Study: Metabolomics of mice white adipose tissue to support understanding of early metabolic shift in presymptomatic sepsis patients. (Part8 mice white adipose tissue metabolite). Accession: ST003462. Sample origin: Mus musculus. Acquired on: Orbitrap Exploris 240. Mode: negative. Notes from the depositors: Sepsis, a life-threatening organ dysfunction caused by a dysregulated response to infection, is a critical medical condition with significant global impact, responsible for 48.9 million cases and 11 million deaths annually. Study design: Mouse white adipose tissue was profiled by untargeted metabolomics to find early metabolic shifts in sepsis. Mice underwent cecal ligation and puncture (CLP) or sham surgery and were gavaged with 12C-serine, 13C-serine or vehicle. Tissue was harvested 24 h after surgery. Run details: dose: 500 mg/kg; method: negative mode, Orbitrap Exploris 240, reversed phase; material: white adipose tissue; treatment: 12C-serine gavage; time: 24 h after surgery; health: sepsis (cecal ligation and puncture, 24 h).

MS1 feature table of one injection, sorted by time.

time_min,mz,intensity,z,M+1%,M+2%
8.70,514.893,4.2e4,-,-,-
8.70,149.004,3.3e4,-,-,-
8.70,477.778,3.3e4,-,-,-
8.70,236.920,2.8e4,-,-,-
8.70,214.880,2.7e4,-,-,-
8.71,458.161,8.7e4,-,-,-
8.71,210.884,7.7e4,-,-,-
8.71,237.931,5.1e4,-,-,-
8.71,816.710,3.5e4,-,-,-
8.71,147.942,3.4e4,-,-,-
8.71,209.919,3.2e4,-,-,-
8.71,174.951,3.1e4,-,-,-
8.72,339.807,6.1e4,-,-,-
8.72,148.919,5.8e4,-,-,-
8.72,586.817,5.4e4,-,-,-
8.72,738.767,5.2e4,-,-,-
8.72,793.690,3.4e4,-,-,-
8.72,126.905,3.4e4,-,-,-
8.72,124.891,2.6e4,-,-,-
8.73,237.873,4.8e4,-,-,-
8.73,414.851,3.6e4,-,-,-
8.73,83.931,3.4e4,-,-,-
8.73,517.780,3.2e4,-,-,-
8.73,302.874,2.7e4,-,-,-
8.73,158.893,2.7e4,-,-,-
8.74,170.910,6.9e4,-,-,-
8.74,526.851,6.0e4,-,-,-
8.74,146.935,5.5e4,-,-,-
8.74,175.910,5.4e4,-,-,-
8.74,208.977,2.7e4,-,-,-
8.74,221.940,2.7e4,-,-,-
8.75,310.931,9.6e4,-,-,-
8.75,473.836,9.0e4,-,-,-
8.75,536.805,6.8e4,-,-,-
8.75,136.983,4.2e4,-,-,-
8.75,263.866,3.8e4,-,-,-
8.75,611.717,3.4e4,-,-,-
8.75,630.764,3.3e4,-,-,-
8.75,191.946,2.7e4,-,-,-
8.75,365.884,2.7e4,-,-,-
8.76,103.920,4.6e4,-,-,-
8.76,88.933,4.3e4,-,-,-
8.76,452.923,3.5e4,-,-,-
8.76,860.678,3.0e4,-,-,-
8.79,214.926,3.7e4,-,-,-
8.80,217.952,8.7e4,-,-,-
8.80,561.174,7.6e4,-,-,-
8.80,544.204,6.4e4,-,-,-
8.80,829.184,5.4e4,-,-,-
8.80,629.221,4.9e4,-,-,-
8.80,152.978,4.1e4,-,-,-
8.81,572.147,1.3e5,-,-,-
8.81,936.518,1.2e5,-,-,-
8.81,834.543,1.2e5,-,-,-
8.81,574.145,1.1e5,-,-,-
8.81,551.197,1.1e5,-,-,-
8.81,146.966,1.1e5,-,-,-
8.81,695.212,1.0e5,-,-,-
8.81,343.995,1.0e5,-,-,-
8.81,442.166,9.3e4,-,-,-
8.81,655.166,8.9e4,-,-,-
8.81,495.267,8.7e4,-,-,-
8.81,677.238,8.5e4,-,-,-
8.81,615.194,8.4e4,-,-,-
8.81,562.180,7.7e4,-,-,-
8.81,455.313,7.6e4,-,-,-
8.81,755.182,7.4e4,-,-,-
8.81,186.934,5.7e4,-,-,-
8.81,396.146,5.0e4,-,-,-
8.81,633.227,5.0e4,-,-,-
8.81,346.863,4.6e4,-,-,-
8.82,390.906,1.3e5,-,-,-
8.82,677.461,1.3e5,-,-,-
8.82,555.240,1.2e5,-,-,-
8.82,554.196,1.2e5,-,-,-
8.82,945.525,1.2e5,-,-,-
8.82,751.515,1.1e5,-,-,-
8.82,93.957,1.1e5,-,-,-
8.82,611.155,1.0e5,-,-,-
8.82,950.483,9.6e4,-,-,-
8.82,353.200,9.5e4,-,-,-
8.82,175.942,9.3e4,-,-,-
8.82,102.934,9.1e4,-,-,-
8.82,185.947,8.8e4,-,-,-
8.82,553.213,8.4e4,-,-,-
8.82,656.163,8.4e4,-,-,-
8.82,159.887,8.3e4,-,-,-
8.82,326.188,7.2e4,-,-,-
8.82,141.936,6.9e4,-,-,-
8.82,131.944,5.7e4,-,-,-
8.82,126.905,5.6e4,-,-,-
8.82,412.192,4.7e4,-,-,-
8.83,561.232,1.3e5,-,-,-
8.83,569.306,1.2e5,-,-,-
8.83,509.235,1.1e5,-,-,-
8.83,574.226,1.1e5,-,-,-
8.83,683.179,9.4e4,-,-,-
8.83,616.271,8.8e4,-,-,-
8.83,186.114,8.7e4,-,-,-
8.83,737.149,8.4e4,-,-,-
8.83,647.132,8.3e4,-,-,-
8.83,669.162,8.0e4,-,-,-
8.83,935.512,7.7e4,-,-,-
8.83,248.922,7.4e4,-,-,-
8.83,729.183,7.1e4,-,-,-
8.83,293.178,5.9e4,-,-,-
8.83,187.098,5.8e4,-,-,-
8.84,393.250,1.3e5,-,-,-
8.84,694.214,1.2e5,-,-,-
8.84,726.150,9.0e4,-,-,-
8.84,229.937,8.7e4,-,-,-
8.84,118.992,7.8e4,-,-,-
8.85,455.188,1.2e5,-,-,-
8.85,92.920,1.0e5,-,-,-
8.85,300.920,8.7e4,-,-,-
8.85,692.204,7.4e4,-,-,-
8.86,445.149,9.5e4,-,-,-
8.86,133.904,5.6e4,-,-,-
8.87,436.132,1.1e5,-,-,-
8.87,377.162,9.5e4,-,-,-
8.87,155.897,5.8e4,-,-,-
8.87,444.879,3.5e4,-,-,-
8.88,497.850,3.6e4,-,-,-
8.88,407.879,2.8e4,-,-,-
8.89,219.950,7.9e4,-,-,-
8.89,184.890,3.7e4,-,-,-
8.91,327.831,5.8e4,-,-,-
8.91,121.923,3.3e4,-,-,-
8.91,324.908,3.2e4,-,-,-
8.92,394.817,4.0e4,-,-,-
8.92,598.855,3.3e4,-,-,-
8.93,556.817,5.2e4,-,-,-
8.93,237.873,4.7e4,-,-,-
8.93,283.856,4.4e4,-,-,-
8.93,174.926,4.3e4,-,-,-
8.93,515.823,4.0e4,-,-,-
8.93,294.954,4.0e4,-,-,-
8.93,271.874,3.6e4,-,-,-
8.93,617.768,3.1e4,-,-,-
8.93,330.899,3.1e4,-,-,-
8.93,756.740,3.1e4,-,-,-
8.93,216.870,3.1e4,-,-,-
8.93,343.893,2.9e4,-,-,-
8.93,678.796,2.9e4,-,-,-
8.93,202.929,2.7e4,-,-,-
8.93,146.884,2.7e4,-,-,-
8.93,157.863,2.6e4,-,-,-
8.94,250.884,5.7e4,-,-,-
8.94,530.025,5.6e4,-,-,-
8.94,538.826,3.2e4,-,-,-
8.94,330.827,3.2e4,-,-,-
8.94,117.000,2.6e4,-,-,-
8.95,544.998,1.1e5,-,-,-
8.95,518.040,3.7e4,-,-,-
8.95,480.812,3.4e4,-,-,-
8.95,348.839,3.4e4,-,-,-
8.95,477.778,3.0e4,-,-,-
8.96,474.781,5.4e4,-,-,-
8.96,222.901,4.2e4,-,-,-
8.96,673.742,3.4e4,-,-,-
8.96,187.097,3.3e4,-,-,-
8.96,143.932,3.2e4,-,-,-
8.96,474.192,3.1e4,-,-,-
8.96,174.865,2.8e4,-,-,-
8.96,535.807,2.7e4,-,-,-
8.97,447.144,9.5e4,-,-,-
8.97,396.146,9.2e4,-,-,-
8.97,515.131,3.8e4,-,-,-
8.97,221.843,3.2e4,-,-,-
8.97,603.030,3.0e4,-,-,-
8.97,102.957,2.9e4,-,-,-
8.97,130.875,2.9e4,-,-,-
8.97,204.974,2.7e4,-,-,-
8.98,593.074,1.1e5,-,-,-
8.98,525.087,9.6e4,-,-,-
8.98,102.934,7.7e4,-,-,-
8.98,860.677,3.5e4,-,-,-
8.98,576.862,3.4e4,-,-,-
8.98,174.951,3.0e4,-,-,-
8.98,441.126,2.9e4,-,-,-
8.98,488.779,2.8e4,-,-,-
8.98,518.830,2.7e4,-,-,-
8.98,228.897,2.7e4,-,-,-
8.99,457.099,9.8e4,1,28,-
8.99,661.062,7.7e4,-,-,-
8.99,511.828,5.0e4,-,-,-
8.99,309.857,4.3e4,-,-,-
8.99,87.925,3.3e4,-,-,-
8.99,171.879,3.2e4,-,-,-
8.99,320.833,3.1e4,-,-,-
9.00,126.874,4.4e4,-,-,-
9.00,256.868,4.0e4,-,-,-
9.00,94.917,3.6e4,-,-,-
9.00,671.017,3.0e4,-,-,-
9.02,184.890,4.7e4,-,-,-
9.02,403.849,3.8e4,-,-,-
9.02,295.882,3.4e4,-,-,-
9.02,164.895,3.3e4,-,-,-
9.02,223.951,3.2e4,-,-,-
9.02,276.896,3.2e4,-,-,-
